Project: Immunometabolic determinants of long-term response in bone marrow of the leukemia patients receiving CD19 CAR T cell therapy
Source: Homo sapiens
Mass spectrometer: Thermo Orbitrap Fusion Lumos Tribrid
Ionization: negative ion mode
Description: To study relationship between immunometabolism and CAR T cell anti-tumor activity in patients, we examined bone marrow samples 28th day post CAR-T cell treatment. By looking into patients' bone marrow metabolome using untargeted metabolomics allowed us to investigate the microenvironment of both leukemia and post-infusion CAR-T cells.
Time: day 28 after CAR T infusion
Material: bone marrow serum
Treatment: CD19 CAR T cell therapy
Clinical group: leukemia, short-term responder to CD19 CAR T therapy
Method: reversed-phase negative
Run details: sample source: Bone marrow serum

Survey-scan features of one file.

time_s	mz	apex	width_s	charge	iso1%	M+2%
69	163.8472	6.0e5	9	-	-	-
69	127.8704	5.9e5	4	-	-	-
69	354.0457	3.9e5	3	-	-	-
69	394.0640	2.4e5	2	-	-	-
69	160.0619	2.2e5	3	-	-	-
69	422.9632	2.1e5	8	1	33	-
69	416.0463	1.9e5	3	-	-	-
69	161.8760	1.7e5	8	-	-	-
69	159.8604	5.0e5	9	-	-	-
69	215.8687	2.9e5	5	-	-	-
69	159.8789	2.5e5	8	-	-	-
69	211.8312	2.2e5	8	-	-	-
69	165.8442	2.2e5	8	-	-	-
69	217.8658	1.7e5	5	-	-	-
70	157.8632	1.0e6	9	-	-	-
70	209.8087	8.3e5	5	-	-	-
70	161.8502	6.0e5	9	-	-	-
70	203.8444	3.4e5	8	-	-	-
70	597.0987	2.3e5	3	-	-	-
70	141.8683	1.7e5	8	-	-	-
70	162.9782	7.9e5	2	-	-	-
70	211.8058	4.4e5	5	-	-	-
70	490.9112	3.9e5	2	-	-	-
70	154.8988	3.4e5	9	-	-	-
70	492.9077	2.6e5	2	-	-	-
70	156.8957	2.6e5	9	-	-	-
70	164.9752	2.4e5	2	-	-	-
70	599.0961	1.8e5	3	-	-	-
70	548.8706	1.7e5	2	-	-	-
71	105.0194	1.2e6	3	-	-	-
71	432.9521	1.0e6	3	1	21	40
71	463.9542	9.5e5	3	-	-	-
71	112.9857	9.3e5	2	-	-	-
71	410.9700	8.6e5	3	-	-	-
71	499.0692	8.4e5	2	-	-	-
71	459.9130	8.4e5	3	-	-	-
71	176.8370	7.7e5	5	-	-	-
71	461.9100	6.7e5	2	-	-	-
71	432.9777	5.1e5	3	-	-	-
71	517.8715	4.2e5	2	-	-	-
71	494.9523	4.0e5	2	-	-	-
71	439.9280	4.0e5	6	-	-	-
71	521.9128	3.9e5	2	-	-	-
71	472.9700	3.4e5	3	-	-	-
71	373.0001	3.3e5	3	-	-	-
71	519.8683	3.3e5	2	-	-	-
71	454.9597	2.8e5	3	-	-	-
71	209.0667	2.7e5	3	-	-	-
71	373.9970	2.3e5	2	-	-	-
71	308.0992	2.2e5	7	-	-	-
71	376.9898	1.8e5	2	-	-	-
71	132.9004	1.3e6	10	-	-	-
71	455.0066	1.2e6	2	-	-	-
71	769.0786	5.9e5	2	-	-	-
71	515.0639	5.5e5	2	-	-	-
71	358.0324	3.8e5	5	-	-	-
71	191.0564	3.1e5	3	-	-	-
71	132.0302	2.5e5	18	-	-	-
71	177.0406	2.5e5	3	-	-	-
71	509.0193	1.6e5	7	-	-	-
72	149.0456	1.2e6	3	-	-	-
72	747.0965	8.5e5	6	-	-	-
72	665.0926	6.8e5	5	1	20	-
72	178.2942	5.7e5	4	-	-	-
72	261.0726	3.3e5	15	-	-	-
72	161.0092	3.0e5	3	-	-	-
72	1039.1884	3.0e5	4	-	-	-
72	138.8901	2.9e5	5	-	-	-
72	144.9235	2.8e5	13	-	-	-
72	223.0701	2.7e5	3	-	-	-
72	748.0532	1.9e5	6	-	-	-
73	672.0627	1.1e6	6	1	24	24
73	157.0983	1.0e6	2	-	-	-
73	195.0448	9.3e5	8	-	-	-
73	165.0405	8.3e5	3	-	-	-
73	178.2975	7.6e5	4	-	-	-
73	187.0724	7.2e5	3	-	-	-
73	209.0303	6.4e5	3	-	-	-
73	132.9235	6.3e5	3	-	-	-
73	115.9207	6.2e5	6	-	-	-
73	1211.3182	6.0e5	2	-	-	-
73	477.0768	5.9e5	3	-	-	-
73	1233.3003	4.9e5	3	-	-	-
73	1017.2066	4.8e5	2	-	-	-
73	459.0662	4.0e5	2	-	-	-
73	201.0881	3.6e5	3	-	-	-
73	179.0198	3.2e5	3	-	-	-
73	379.9719	3.0e5	6	-	-	-
73	957.1798	3.0e5	7	-	-	-
73	185.0931	2.9e5	3	-	-	-
73	143.0826	2.7e5	13	-	-	-
73	118.9986	2.5e5	5	-	-	-
73	166.9752	2.4e5	2	-	-	-
73	145.0982	2.4e5	12	-	-	-
73	995.2250	2.3e5	2	-	-	-
73	1286.2154	2.1e5	10	-	-	-
73	256.9905	2.0e5	5	-	-	-
73	209.0542	1.9e5	5	-	-	-
73	425.0815	1.8e5	7	-	-	-
73	973.1442	5.3e5	11	-	-	-
